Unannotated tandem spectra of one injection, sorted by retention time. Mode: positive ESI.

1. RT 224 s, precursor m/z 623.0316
M/Z | rel_int
:--- | :---
125.9946 | 22
290.9289 | 21
362.9673 | 22
415.9570 | 23
455.9843 | 57
476.0067 | 35
477.9913 | 38
540.0116 | 47
558.0186 | 22
623.0326 | 100

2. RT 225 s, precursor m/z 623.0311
M/Z | rel_int
:--- | :---
265.0743 | 34
415.9709 | 43
455.9809 | 37
475.9843 | 53
476.9946 | 34
477.9844 | 63
478.9829 | 34
540.0095 | 82
558.0137 | 31
623.0345 | 100

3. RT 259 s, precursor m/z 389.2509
M/Z | rel_int
:--- | :---
110.0746 | 13
131.0067 | 13
172.9493 | 12
176.1611 | 11
192.9758 | 11
214.9814 | 12
254.8860 | 14
270.9288 | 13
324.2745 | 12
389.2529 | 100

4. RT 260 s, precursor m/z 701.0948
M/Z | rel_int
:--- | :---
248.2777 | 3
311.0824 | 4
333.0634 | 39
334.0690 | 5
355.0469 | 100
356.0511 | 15
356.4122 | 3
357.0442 | 6
385.0472 | 4
681.1023 | 4

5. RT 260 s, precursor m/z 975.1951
M/Z | rel_int
:--- | :---
288.1223 | 2
311.0773 | 4
333.0627 | 14
334.0621 | 5
355.0457 | 100
356.0473 | 22
357.0395 | 4
660.1023 | 2
661.1005 | 4
665.1160 | 6

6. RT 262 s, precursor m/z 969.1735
M/Z | rel_int
:--- | :---
311.0847 | 16
333.0626 | 69
333.1094 | 12
334.0631 | 16
355.0450 | 23
659.0985 | 100
660.1076 | 23
662.1129 | 17
682.2010 | 12
689.0821 | 11

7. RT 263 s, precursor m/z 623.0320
M/Z | rel_int
:--- | :---
156.0100 | 15
248.9794 | 10
311.0807 | 100
312.0838 | 11
313.0762 | 20
378.9741 | 8
413.9750 | 10
540.0009 | 27
558.0146 | 10
623.0302 | 11

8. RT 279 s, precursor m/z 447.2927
M/Z | rel_int
:--- | :---
80.9501 | 9
196.9920 | 13
204.0599 | 9
204.1337 | 10
206.9379 | 10
242.9473 | 12
271.1577 | 11
298.8966 | 10
324.2277 | 11
447.2913 | 100

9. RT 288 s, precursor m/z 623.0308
M/Z | rel_int
:--- | :---
289.9518 | 25
413.9691 | 47
456.9845 | 27
475.9930 | 40
476.8642 | 31
477.9887 | 65
501.0331 | 27
540.0053 | 84
540.4902 | 29
623.0305 | 100

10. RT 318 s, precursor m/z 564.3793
M/Z | rel_int
:--- | :---
281.1567 | 32
288.8142 | 45
297.0508 | 33
323.0907 | 42
367.0239 | 39
376.0355 | 41
424.9468 | 34
456.0443 | 50
485.1132 | 55
564.3873 | 100

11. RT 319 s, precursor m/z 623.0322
M/Z | rel_int
:--- | :---
169.0322 | 27
287.9468 | 26
373.9669 | 28
393.9713 | 53
415.9735 | 26
475.9897 | 40
477.9850 | 28
540.0055 | 81
558.0206 | 32
623.0314 | 100

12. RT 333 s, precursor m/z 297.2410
M/Z | rel_int
:--- | :---
109.1069 | 8
141.0686 | 6
164.9223 | 8
184.1124 | 53
184.1412 | 7
196.1143 | 7
212.1063 | 30
214.2532 | 7
268.0975 | 100
268.1546 | 7

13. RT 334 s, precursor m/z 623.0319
M/Z | rel_int
:--- | :---
191.9636 | 17
234.8061 | 15
322.1050 | 20
455.9829 | 25
475.9977 | 28
540.0064 | 31
556.5297 | 15
558.0233 | 30
621.4161 | 100
623.0267 | 51

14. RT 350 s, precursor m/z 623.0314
M/Z | rel_int
:--- | :---
248.9138 | 31
289.9445 | 28
351.9601 | 56
455.9821 | 36
477.0080 | 30
477.9809 | 38
540.0057 | 71
558.0106 | 31
621.4279 | 38
623.0380 | 100

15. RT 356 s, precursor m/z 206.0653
M/Z | rel_int
:--- | :---
84.9962 | 49
91.0511 | 35
109.0985 | 31
113.9962 | 36
115.9828 | 21
130.9990 | 36
149.0683 | 36
184.1140 | 100
185.1020 | 34
197.1203 | 38

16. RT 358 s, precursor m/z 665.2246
M/Z | rel_int
:--- | :---
160.0824 | 13
189.0851 | 13
215.0772 | 15
336.1194 | 66
337.1337 | 18
352.0932 | 100
353.0992 | 21
354.1521 | 16
523.9686 | 12
603.0970 | 11

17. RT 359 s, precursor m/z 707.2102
M/Z | rel_int
:--- | :---
283.1863 | 11
336.1199 | 100
337.1270 | 35
338.1358 | 10
398.0891 | 79
398.4583 | 10
416.1012 | 34
426.8946 | 11
626.0704 | 12
704.1965 | 11

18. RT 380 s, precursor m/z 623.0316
M/Z | rel_int
:--- | :---
121.0202 | 24
205.9727 | 22
248.9766 | 23
292.9196 | 31
363.7031 | 23
393.9603 | 36
415.9744 | 22
477.9886 | 41
540.0069 | 100
623.0386 | 85

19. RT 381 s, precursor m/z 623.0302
M/Z | rel_int
:--- | :---
270.0329 | 31
333.9638 | 45
350.0198 | 29
413.9810 | 69
457.9840 | 33
477.9890 | 64
540.0082 | 87
541.0032 | 36
558.0141 | 27
623.0287 | 100

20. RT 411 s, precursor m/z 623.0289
M/Z | rel_int
:--- | :---
308.9352 | 36
351.9709 | 35
361.0348 | 38
455.9902 | 69
475.9909 | 64
477.9891 | 76
540.0046 | 100
541.0168 | 37
558.0065 | 54
623.0346 | 90

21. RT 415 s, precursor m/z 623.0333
M/Z | rel_int
:--- | :---
133.0869 | 32
332.9333 | 34
393.9754 | 52
455.9836 | 31
456.9787 | 37
475.9937 | 35
477.9931 | 73
540.0044 | 91
558.0223 | 50
623.0339 | 100

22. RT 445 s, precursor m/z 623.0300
M/Z | rel_int
:--- | :---
291.9431 | 27
301.1396 | 35
351.9561 | 32
393.9631 | 28
415.9782 | 34
450.1883 | 26
455.9914 | 59
477.9838 | 38
540.0066 | 80
623.0312 | 100

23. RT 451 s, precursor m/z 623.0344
M/Z | rel_int
:--- | :---
119.9990 | 19
173.1323 | 23
215.1709 | 23
396.9409 | 24
415.9684 | 27
439.4266 | 20
477.9792 | 28
540.0097 | 64
558.0138 | 53
623.0305 | 100

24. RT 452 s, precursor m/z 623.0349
M/Z | rel_int
:--- | :---
206.1610 | 33
403.1590 | 30
415.9732 | 34
455.9858 | 41
476.0006 | 31
477.9872 | 37
540.0052 | 100
558.0102 | 67
571.4852 | 30
623.0306 | 81

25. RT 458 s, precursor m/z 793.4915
M/Z | rel_int
:--- | :---
120.9671 | 22
184.0741 | 100
341.3092 | 16
352.2759 | 16
435.7090 | 15
473.9998 | 14
605.0327 | 13
649.5122 | 13
651.5066 | 13
793.4980 | 26

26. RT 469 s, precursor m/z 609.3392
M/Z | rel_int
:--- | :---
166.9192 | 10
184.0783 | 18
255.2474 | 11
260.0365 | 8
331.9901 | 8
420.1650 | 9
425.3912 | 18
441.1022 | 8
577.6543 | 9
609.3358 | 100

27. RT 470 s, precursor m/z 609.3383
M/Z | rel_int
:--- | :---
93.0708 | 8
125.0013 | 6
184.0769 | 15
186.0712 | 6
205.9892 | 7
269.1380 | 6
349.0045 | 6
350.9531 | 6
425.4088 | 9
609.3372 | 100

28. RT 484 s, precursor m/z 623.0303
M/Z | rel_int
:--- | :---
99.0830 | 40
135.0063 | 51
163.1479 | 42
208.1437 | 38
315.2143 | 40
329.9548 | 46
413.9728 | 85
475.9908 | 49
540.0078 | 94
623.0350 | 100

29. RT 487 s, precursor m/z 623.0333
M/Z | rel_int
:--- | :---
250.9819 | 27
287.3164 | 25
329.9595 | 25
393.9684 | 30
415.9717 | 33
477.9875 | 40
540.0052 | 80
558.0155 | 28
605.5956 | 28
623.0308 | 100

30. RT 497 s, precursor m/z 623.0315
M/Z | rel_int
:--- | :---
208.9664 | 35
227.9609 | 37
265.2658 | 37
415.9705 | 47
439.4192 | 41
477.9864 | 90
540.0088 | 80
619.4399 | 59
620.3662 | 56
623.0352 | 100

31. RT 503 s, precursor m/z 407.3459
M/Z | rel_int
:--- | :---
107.0160 | 11
123.1199 | 9
126.0062 | 12
184.0753 | 100
185.0809 | 16
186.0786 | 11
191.0095 | 9
213.0450 | 11
264.2706 | 32
266.2771 | 11

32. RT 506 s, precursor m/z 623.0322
M/Z | rel_int
:--- | :---
147.0568 | 78
204.0911 | 76
289.9536 | 78
333.9575 | 84
393.9836 | 78
476.9780 | 82
477.9859 | 100
558.0089 | 100
590.3174 | 83
619.7155 | 75

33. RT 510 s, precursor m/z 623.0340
M/Z | rel_int
:--- | :---
155.0052 | 31
204.0910 | 35
268.9851 | 34
293.2222 | 30
393.9692 | 38
465.3447 | 37
540.0027 | 100
540.7976 | 41
558.0216 | 53
623.0268 | 50

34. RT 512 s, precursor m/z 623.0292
M/Z | rel_int
:--- | :---
117.0943 | 41
119.0924 | 55
187.1385 | 45
309.9543 | 49
337.3285 | 42
393.9661 | 82
540.0041 | 67
540.0825 | 40
558.0172 | 55
623.0378 | 100

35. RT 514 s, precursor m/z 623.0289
M/Z | rel_int
:--- | :---
51.0129 | 30
98.9880 | 39
126.0616 | 35
184.0704 | 42
264.2697 | 35
375.0373 | 31
393.9765 | 40
452.4087 | 41
540.0001 | 100
623.0326 | 50

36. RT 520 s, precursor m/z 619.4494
M/Z | rel_int
:--- | :---
99.0789 | 72
108.0853 | 100
115.0747 | 68
175.1346 | 90
242.2938 | 73
264.2619 | 68
265.2781 | 82
494.3282 | 91
520.0402 | 67
539.9942 | 66

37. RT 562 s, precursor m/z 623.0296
M/Z | rel_int
:--- | :---
264.2679 | 56
265.2764 | 53
283.2806 | 33
339.1900 | 30
340.3497 | 33
353.9544 | 35
393.9665 | 38
413.9927 | 32
540.0054 | 100
623.0363 | 44

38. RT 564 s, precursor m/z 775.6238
M/Z | rel_int
:--- | :---
86.0979 | 9
91.0569 | 10
151.1443 | 11
184.0748 | 100
185.0824 | 11
200.1517 | 10
264.2675 | 20
592.5608 | 12
633.3937 | 11
731.4968 | 9

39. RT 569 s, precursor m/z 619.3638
M/Z | rel_int
:--- | :---
252.2668 | 56
264.2636 | 69
265.2686 | 56
282.2792 | 77
452.2018 | 53
540.0112 | 100
575.3832 | 63
616.5833 | 87
617.5057 | 75
619.3559 | 69

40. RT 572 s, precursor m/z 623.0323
M/Z | rel_int
:--- | :---
99.1225 | 23
264.2693 | 100
282.2823 | 24
398.9747 | 27
476.0000 | 26
477.9790 | 28
540.0043 | 62
558.0356 | 31
578.9409 | 24
623.0325 | 24

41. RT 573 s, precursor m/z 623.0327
M/Z | rel_int
:--- | :---
143.1111 | 32
162.9067 | 32
264.2658 | 100
265.2718 | 81
282.2803 | 37
396.9525 | 31
477.9890 | 43
540.0059 | 58
558.0139 | 38
623.0298 | 68

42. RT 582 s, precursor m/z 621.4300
M/Z | rel_int
:--- | :---
177.1333 | 26
216.1624 | 29
264.2699 | 39
587.5969 | 28
587.6306 | 27
604.6042 | 39
605.6122 | 41
618.5012 | 27
619.3683 | 100
619.4350 | 31

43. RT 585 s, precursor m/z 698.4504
M/Z | rel_int
:--- | :---
87.0449 | 27
168.0617 | 13
175.1468 | 12
184.0741 | 100
184.1002 | 13
200.1232 | 22
307.1876 | 12
311.2072 | 14
337.2705 | 27
698.4480 | 40

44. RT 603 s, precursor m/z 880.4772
M/Z | rel_int
:--- | :---
89.0651 | 22
132.0755 | 16
184.0764 | 14
237.1457 | 15
305.9821 | 100
306.9874 | 19
322.0168 | 15
588.2491 | 15
603.5273 | 16
880.4792 | 31

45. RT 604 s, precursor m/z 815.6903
M/Z | rel_int
:--- | :---
104.1078 | 6
184.0747 | 100
186.0811 | 5
207.9977 | 6
264.2691 | 20
616.6006 | 19
634.6157 | 13
635.6177 | 8
796.6608 | 6
797.6570 | 5

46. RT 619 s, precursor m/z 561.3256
M/Z | rel_int
:--- | :---
282.2793 | 40
299.3093 | 13
309.3279 | 12
310.3098 | 61
327.3391 | 13
516.3376 | 16
522.5474 | 13
559.3770 | 22
559.5159 | 100
561.3330 | 28

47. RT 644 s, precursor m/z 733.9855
M/Z | rel_int
:--- | :---
157.1216 | 29
180.0713 | 18
184.0733 | 100
185.1210 | 20
206.1426 | 34
293.7092 | 17
615.4919 | 22
618.5191 | 23
730.5116 | 19
731.5176 | 18

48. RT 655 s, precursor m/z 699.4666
M/Z | rel_int
:--- | :---
136.0617 | 9
184.0743 | 100
186.1262 | 11
197.1152 | 8
295.1459 | 9
299.3029 | 8
311.2915 | 8
445.1837 | 9
585.5086 | 8
641.4996 | 15

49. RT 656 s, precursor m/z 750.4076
M/Z | rel_int
:--- | :---
184.0740 | 20
186.1204 | 13
605.5419 | 15
620.5223 | 21
709.3802 | 100
709.4636 | 18
710.3832 | 53
711.3785 | 69
712.3779 | 22
747.5421 | 17

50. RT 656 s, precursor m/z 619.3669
M/Z | rel_int
:--- | :---
83.0126 | 17
140.0693 | 17
185.9496 | 17
269.9478 | 19
374.0218 | 17
415.9622 | 16
540.0045 | 34
616.5817 | 17
617.5787 | 30
619.3672 | 100

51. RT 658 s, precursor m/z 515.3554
M/Z | rel_int
:--- | :---
166.0860 | 16
279.7485 | 15
282.8156 | 16
284.2616 | 15
307.2086 | 17
311.8599 | 15
426.9241 | 15
485.1963 | 19
513.5093 | 22
515.3509 | 100

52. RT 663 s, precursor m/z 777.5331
M/Z | rel_int
:--- | :---
86.0995 | 84
157.1216 | 100
177.1222 | 88
235.1620 | 89
264.1845 | 78
598.5891 | 82
627.3432 | 79
721.4664 | 100
723.5916 | 81
775.6353 | 81

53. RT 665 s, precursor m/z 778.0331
M/Z | rel_int
:--- | :---
87.0445 | 28
177.1247 | 29
251.1697 | 31
259.0337 | 27
295.2331 | 31
316.2055 | 27
353.2317 | 30
721.4755 | 100
722.4714 | 50
775.6033 | 32

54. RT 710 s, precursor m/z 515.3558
M/Z | rel_int
:--- | :---
82.9476 | 16
89.0670 | 14
150.9370 | 13
158.9608 | 11
228.2554 | 15
256.2624 | 22
343.1082 | 11
429.2983 | 14
512.5228 | 28
515.3528 | 100

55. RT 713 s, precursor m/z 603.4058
M/Z | rel_int
:--- | :---
89.0705 | 14
263.1653 | 12
266.2701 | 12
284.2917 | 15
307.3130 | 15
401.2255 | 13
451.7372 | 13
473.2990 | 13
601.5333 | 23
603.4088 | 100

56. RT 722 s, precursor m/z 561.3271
M/Z | rel_int
:--- | :---
183.0639 | 14
243.2891 | 14
284.2960 | 15
336.9869 | 18
515.3174 | 17
516.3216 | 15
559.2511 | 18
559.3819 | 37
559.5182 | 100
561.3250 | 57

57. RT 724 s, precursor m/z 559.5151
M/Z | rel_int
:--- | :---
90.9734 | 12
157.0936 | 12
190.0459 | 14
206.8863 | 11
221.1393 | 11
250.1727 | 11
399.2485 | 12
501.9057 | 13
557.5601 | 12
559.5150 | 100

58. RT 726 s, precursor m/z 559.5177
M/Z | rel_int
:--- | :---
175.0174 | 24
284.2943 | 28
306.7618 | 27
411.2645 | 33
434.2360 | 27
458.1891 | 30
495.2116 | 29
515.3098 | 30
554.3544 | 33
559.5143 | 100

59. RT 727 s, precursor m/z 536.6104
M/Z | rel_int
:--- | :---
240.2807 | 22
281.2931 | 20
282.2814 | 45
283.2845 | 28
284.2938 | 27
348.1776 | 21
365.7908 | 24
492.5516 | 26
533.6415 | 21
536.6060 | 100

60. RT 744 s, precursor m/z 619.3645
M/Z | rel_int
:--- | :---
80.9534 | 13
90.9789 | 10
97.0650 | 11
284.2943 | 10
338.3438 | 10
572.7578 | 11
573.3613 | 11
577.6348 | 13
617.4025 | 15
619.3668 | 100

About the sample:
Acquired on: maXis
Preparation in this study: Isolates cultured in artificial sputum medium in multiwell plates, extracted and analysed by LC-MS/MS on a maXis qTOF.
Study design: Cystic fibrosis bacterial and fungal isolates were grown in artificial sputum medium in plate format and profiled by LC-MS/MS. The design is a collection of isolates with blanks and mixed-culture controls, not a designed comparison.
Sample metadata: run type: pooled QC
Study: CF Strains ASM Media
Keywords: Cystic Fibrosis, isolates, pathogen
MassIVE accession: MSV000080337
